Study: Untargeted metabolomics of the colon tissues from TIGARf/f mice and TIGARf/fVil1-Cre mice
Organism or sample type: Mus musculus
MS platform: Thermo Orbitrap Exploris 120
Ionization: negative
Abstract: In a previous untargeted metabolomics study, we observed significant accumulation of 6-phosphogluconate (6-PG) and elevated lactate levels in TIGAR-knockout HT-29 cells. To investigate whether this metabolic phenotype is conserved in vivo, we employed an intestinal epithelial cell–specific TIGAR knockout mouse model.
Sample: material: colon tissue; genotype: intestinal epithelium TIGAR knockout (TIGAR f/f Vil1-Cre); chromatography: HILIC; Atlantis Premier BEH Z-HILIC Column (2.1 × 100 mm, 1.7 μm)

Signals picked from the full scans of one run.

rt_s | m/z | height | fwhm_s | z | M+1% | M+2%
242 | 250.0215 | 3.8e5 | 4 | - | - | -
243 | 203.0866 | 2.3e6 | 6 | - | - | -
243 | 203.0740 | 3.9e5 | 4 | - | - | -
243 | 94.9808 | 3.9e5 | 5 | - | - | -
243 | 755.1354 | 2.2e6 | 3 | 1 | 21 | 23
243 | 874.0950 | 1.9e6 | 2 | 1 | 26 | 46
243 | 81.9531 | 8.2e5 | 6 | - | - | -
243 | 299.0216 | 8.0e5 | 2 | - | - | -
243 | 288.9754 | 5.2e5 | 2 | - | - | -
243 | 1005.1636 | 4.8e5 | 2 | - | - | -
243 | 999.1096 | 4.5e5 | 2 | - | - | -
243 | 749.0805 | 3.3e6 | 3 | 1 | 23 | 34
243 | 880.1499 | 1.7e6 | 3 | 1 | 25 | 28
243 | 380.0910 | 1.5e6 | 3 | - | - | -
243 | 106.9809 | 1.0e6 | 5 | - | - | -
243 | 636.1756 | 8.1e5 | 3 | - | - | -
243 | 886.2048 | 7.8e5 | 3 | - | - | -
243 | 80.9652 | 7.3e5 | 2 | - | - | -
243 | 626.0614 | 6.1e5 | 3 | - | - | -
243 | 761.1897 | 5.0e5 | 2 | - | - | -
243 | 396.0056 | 4.7e5 | 4 | - | - | -
243 | 511.1608 | 4.7e5 | 4 | - | - | -
243 | 147.0185 | 4.2e5 | 6 | - | - | -
243 | 83.0138 | 4.2e5 | 7 | - | - | -
244 | 630.1207 | 3.1e6 | 3 | 1 | 19 | -
244 | 624.0659 | 2.8e6 | 3 | - | - | -
244 | 125.0045 | 2.2e6 | 5 | - | - | -
244 | 146.0176 | 1.7e6 | 3 | - | - | -
244 | 270.0289 | 6.3e5 | 6 | - | - | -
244 | 396.0182 | 4.4e5 | 6 | - | - | -
244 | 126.0117 | 3.6e6 | 4 | - | - | -
244 | 505.1060 | 3.1e6 | 4 | 1 | 12 | 15
244 | 130.0622 | 2.4e6 | 5 | - | - | -
244 | 521.0330 | 8.1e5 | 5 | - | - | -
244 | 268.0939 | 5.3e5 | 2 | - | - | -
244 | 89.0374 | 4.4e5 | 5 | - | - | -
244 | 75.0088 | 1.8e6 | 2 | - | - | -
245 | 166.0438 | 2.3e6 | 2 | - | - | -
245 | 147.0299 | 2.3e6 | 2 | 1 | 9 | -
245 | 319.0479 | 6.0e5 | 2 | - | - | -
245 | 135.0302 | 2.9e6 | 1 | - | - | -
245 | 339.0735 | 7.8e5 | 1 | - | - | -
245 | 72.9931 | 5.5e5 | 2 | - | - | -
245 | 128.0353 | 1.6e6 | 4 | - | - | -
245 | 277.0588 | 1.1e6 | 4 | - | - | -
245 | 72.0091 | 8.6e5 | 1 | - | - | -
245 | 211.0394 | 5.5e5 | 2 | - | - | -
245 | 292.0845 | 5.3e5 | 1 | - | - | -
246 | 211.0013 | 1.6e6 | 2 | - | - | -
246 | 116.0717 | 5.6e5 | 6 | - | - | -
246 | 508.1289 | 5.6e5 | 1 | - | - | -
246 | 449.9481 | 3.5e5 | 2 | - | - | -
246 | 75.0088 | 3.6e6 | 2 | - | - | -
246 | 119.9761 | 2.7e6 | 2 | - | - | -
246 | 245.0125 | 2.3e6 | 4 | 1 | 13 | 7
246 | 141.0169 | 1.8e6 | 1 | - | - | -
246 | 72.0091 | 1.7e6 | 1 | - | - | -
246 | 129.0194 | 1.6e6 | 4 | - | - | -
246 | 162.0772 | 1.5e6 | 3 | - | - | -
246 | 134.0473 | 8.2e5 | 10 | - | - | -
246 | 364.0913 | 8.0e5 | 2 | - | - | -
246 | 436.1126 | 7.6e5 | 2 | - | - | -
246 | 245.0950 | 4.6e5 | 2 | - | - | -
246 | 79.9573 | 2.3e6 | 1 | - | - | -
246 | 208.9850 | 1.5e6 | 2 | - | - | -
246 | 378.1037 | 1.2e6 | 3 | 1 | 17 | -
246 | 114.0561 | 7.7e5 | 5 | 1 | 10 | -
246 | 281.2486 | 6.7e5 | 5 | - | - | -
246 | 312.0371 | 5.8e5 | 2 | - | - | -
246 | 507.1498 | 5.6e5 | 2 | - | - | -
246 | 224.9589 | 4.0e5 | 2 | - | - | -
247 | 282.0265 | 1.3e6 | 2 | - | - | -
247 | 298.0005 | 5.7e5 | 2 | - | - | -
247 | 287.0764 | 4.0e5 | 2 | - | - | -
247 | 75.0088 | 3.0e6 | 2 | - | - | -
247 | 72.0091 | 2.0e6 | 1 | - | - | -
247 | 383.1138 | 1.6e6 | 2 | 1 | 13 | -
247 | 128.0354 | 1.6e6 | 3 | 1 | 9 | -
247 | 142.9986 | 1.1e6 | 2 | - | - | -
247 | 173.0091 | 1.0e6 | 2 | 1 | 9 | -
247 | 307.0671 | 8.7e5 | 3 | - | - | -
247 | 250.0180 | 4.2e5 | 2 | - | - | -
247 | 119.0543 | 2.0e6 | 2 | 1 | 14 | -
247 | 281.0215 | 1.9e6 | 2 | - | - | -
247 | 200.0540 | 1.7e6 | 1 | - | - | -
247 | 220.0075 | 8.5e5 | 2 | - | - | -
247 | 430.1563 | 7.7e5 | 2 | 1 | 16 | -
247 | 501.1934 | 5.7e5 | 1 | - | - | -
247 | 293.0490 | 3.7e5 | 2 | - | - | -
247 | 202.0263 | 3.7e5 | 5 | - | - | -
247 | 306.0809 | 1.1e6 | 1 | - | - | -
247 | 239.0772 | 1.0e6 | 2 | 1 | 16 | -
247 | 83.0251 | 8.4e5 | 3 | - | - | -
247 | 149.0455 | 5.4e5 | 2 | - | - | -
247 | 292.0440 | 4.9e5 | 1 | - | - | -
247 | 229.0805 | 4.3e5 | 1 | - | - | -
247 | 320.0962 | 3.6e5 | 2 | - | - | -
248 | 230.0645 | 1.5e6 | 1 | - | - | -
248 | 215.0649 | 7.3e5 | 1 | - | - | -
248 | 156.9908 | 7.0e5 | 3 | - | - | -
248 | 134.0472 | 6.9e5 | 5 | - | - | -
248 | 130.0874 | 6.0e5 | 5 | - | - | -
248 | 159.0023 | 5.8e5 | 2 | - | - | -
248 | 85.0043 | 4.7e5 | 5 | - | - | -
248 | 260.0883 | 4.3e5 | 1 | - | - | -
248 | 219.0025 | 4.0e5 | 2 | - | - | -
248 | 111.0200 | 3.9e5 | 9 | - | - | -
248 | 277.0633 | 3.5e5 | 1 | - | - | -
248 | 271.1024 | 2.4e6 | 2 | - | - | -
248 | 72.0091 | 7.0e5 | 2 | - | - | -
248 | 119.0170 | 5.3e5 | 2 | - | - | -
248 | 341.0936 | 5.0e5 | 1 | - | - | -
248 | 201.0255 | 3.3e6 | 11 | 1 | 8 | -
248 | 505.1002 | 6.7e5 | 1 | - | - | -
248 | 544.0402 | 6.0e5 | 1 | - | - | -
248 | 423.0969 | 5.5e5 | 1 | - | - | -
248 | 170.0435 | 2.8e6 | 5 | - | - | -
248 | 282.0571 | 2.4e6 | 2 | - | - | -
248 | 320.9970 | 7.9e5 | 2 | - | - | -
248 | 626.0433 | 7.1e5 | 1 | 1 | 56 | -
248 | 708.0463 | 7.0e5 | 2 | - | - | -
248 | 458.0739 | 4.3e5 | 2 | - | - | -
248 | 938.0811 | 4.2e5 | 2 | - | - | -
248 | 225.9945 | 3.7e5 | 2 | - | - | -
248 | 754.9735 | 3.6e5 | 1 | - | - | -
249 | 206.0104 | 2.4e6 | 3 | - | - | -
249 | 692.0725 | 2.4e6 | 2 | 1 | 20 | -
249 | 485.0030 | 2.2e6 | 6 | 1 | 12 | -
249 | 774.0753 | 1.7e6 | 2 | - | - | -
249 | 370.0161 | 1.2e6 | 3 | - | - | -
249 | 534.0225 | 1.1e6 | 3 | - | - | -
249 | 212.0652 | 1.1e6 | 2 | - | - | -
249 | 498.0555 | 9.4e5 | 4 | - | - | -
249 | 252.0466 | 7.8e5 | 5 | - | - | -
249 | 856.0783 | 7.6e5 | 2 | - | - | -
249 | 704.0840 | 5.1e5 | 2 | - | - | -
249 | 70.3376 | 3.5e6 | 1 | - | - | -
249 | 813.0154 | 2.1e6 | 4 | 1 | 32 | -
249 | 402.9997 | 1.9e6 | 4 | - | - | -
249 | 171.0275 | 1.6e6 | 6 | - | - | -
249 | 217.0330 | 1.5e6 | 3 | - | - | -
249 | 452.0195 | 1.3e6 | 2 | - | - | -
249 | 334.0498 | 1.1e6 | 3 | - | - | -
249 | 616.0252 | 1.0e6 | 3 | - | - | -
249 | 698.0283 | 9.9e5 | 2 | - | - | -
249 | 662.0619 | 8.7e5 | 3 | 1 | 30 | -
249 | 622.0807 | 6.6e5 | 2 | - | - | -
249 | 288.0136 | 6.2e5 | 3 | - | - | -
249 | 545.0448 | 4.7e5 | 2 | - | - | -
249 | 376.0710 | 4.7e5 | 3 | - | - | -
249 | 252.0660 | 4.7e5 | 1 | - | - | -
249 | 540.0777 | 4.3e5 | 4 | - | - | -
249 | 786.0865 | 3.8e5 | 2 | - | - | -
249 | 416.0523 | 1.5e6 | 2 | - | - | -
249 | 580.0589 | 1.0e6 | 5 | - | - | -
249 | 116.9725 | 9.5e5 | 4 | - | - | -
249 | 780.0317 | 9.4e5 | 3 | - | - | -
249 | 977.0207 | 8.7e5 | 5 | 1 | 38 | -
249 | 744.0650 | 8.2e5 | 5 | - | - | -
249 | 209.0044 | 6.5e5 | 4 | - | - | -
249 | 663.0459 | 5.0e5 | 2 | - | - | -
250 | 280.9786 | 9.3e5 | 2 | - | - | -
250 | 179.9972 | 5.1e5 | 3 | - | - | -
250 | 986.0114 | 4.9e5 | 9 | - | - | -
250 | 253.0306 | 4.4e5 | 1 | - | - | -
250 | 895.0179 | 1.5e6 | 5 | - | - | -
250 | 417.0362 | 8.7e5 | 3 | - | - | -
250 | 526.9875 | 8.1e5 | 4 | - | - | -
250 | 690.9936 | 7.2e5 | 4 | - | - | -
250 | 444.9843 | 5.0e5 | 6 | - | - | -
250 | 88.6722 | 4.9e5 | 4 | - | - | -
250 | 463.0417 | 3.9e5 | 2 | - | - | -
250 | 291.0074 | 1.1e6 | 7 | - | - | -
250 | 127.0013 | 1.1e6 | 5 | - | - | -
250 | 537.0165 | 1.1e6 | 5 | - | - | -
250 | 455.0133 | 1.1e6 | 5 | - | - | -
250 | 70.4491 | 1.0e6 | 6 | - | - | -
250 | 581.0428 | 7.3e5 | 6 | - | - | -
250 | 335.0338 | 6.0e5 | 5 | - | - | -
250 | 96.7570 | 4.5e5 | 2 | - | - | -
250 | 201.0710 | 2.3e6 | 2 | 1 | 25 | 28
250 | 225.0241 | 1.8e6 | 6 | - | - | -
250 | 97.6723 | 9.8e5 | 5 | - | - | -
250 | 362.9811 | 7.5e5 | 5 | - | - | -
250 | 745.0487 | 4.7e5 | 2 | - | - | -
250 | 288.0083 | 4.0e5 | 2 | - | - | -
250 | 1045.0557 | 3.8e5 | 3 | - | - | -
251 | 1002.0488 | 3.0e6 | 4 | 1 | 25 | -
251 | 88.5607 | 1.9e6 | 5 | - | - | -
251 | 920.0455 | 1.7e6 | 2 | - | - | -
251 | 961.5488 | 1.5e6 | 2 | - | - | -
251 | 79.5607 | 9.9e5 | 5 | - | - | -
251 | 373.0099 | 9.8e5 | 5 | - | - | -
251 | 1043.5519 | 9.0e5 | 6 | - | - | -
251 | 390.0332 | 8.6e5 | 4 | - | - | -
251 | 891.0249 | 7.7e5 | 3 | - | - | -
251 | 920.5471 | 7.5e5 | 2 | - | - | -
251 | 611.0409 | 6.5e5 | 10 | - | - | -
251 | 106.7838 | 6.1e5 | 4 | - | - | -
251 | 733.0123 | 4.0e5 | 4 | - | - | -
